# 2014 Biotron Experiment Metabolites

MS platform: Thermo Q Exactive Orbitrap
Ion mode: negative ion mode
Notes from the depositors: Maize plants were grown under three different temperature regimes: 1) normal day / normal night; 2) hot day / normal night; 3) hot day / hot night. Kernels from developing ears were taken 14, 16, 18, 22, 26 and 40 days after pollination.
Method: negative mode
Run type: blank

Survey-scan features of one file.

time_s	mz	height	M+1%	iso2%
1012	93.0075	9.0e4	-	-
1012	100.0037	3.7e4	-	-
1012	174.0016	2.8e4	-	-
1012	160.9352	1.9e4	-	-
1012	806.4937	1.6e4	-	-
1012	98.9553	1.2e5	-	-
1012	75.0080	5.8e4	-	-
1012	407.2027	5.5e4	25	-
1012	503.2021	4.2e4	-	-
1012	831.6588	2.4e4	-	-
1012	475.2081	1.6e4	-	-
1013	262.9757	3.2e4	-	-
1013	332.0600	2.1e4	-	-
1013	154.0621	2.0e4	-	-
1013	535.1778	1.7e5	-	-
1013	144.9771	1.1e5	-	-
1013	82.9713	3.4e4	-	-
1013	927.3806	3.4e4	-	-
1013	537.1739	2.0e4	-	-
1013	818.5916	1.9e4	-	-
1013	806.5839	1.9e4	-	-
1013	927.6151	1.7e4	-	-
1013	738.5066	8.0e4	45	-
1013	172.9575	3.9e4	-	-
1013	311.1682	1.9e4	-	-
1013	912.5932	1.8e4	-	-
1014	144.9917	1.1e5	-	-
1014	254.0434	3.5e4	-	-
1014	859.6856	2.1e4	-	-
1014	138.8601	1.9e4	-	-
1014	525.2263	1.6e4	-	-
1014	343.9710	1.6e4	-	-
1014	112.9723	6.5e4	-	-
1014	112.9544	4.7e4	-	-
1014	816.6133	4.4e4	-	-
1014	374.9055	4.0e4	-	-
1014	90.9802	2.8e4	-	-
1014	408.0427	1.7e4	-	-
1014	967.5698	5.0e4	-	-
1014	184.9840	2.0e4	-	-
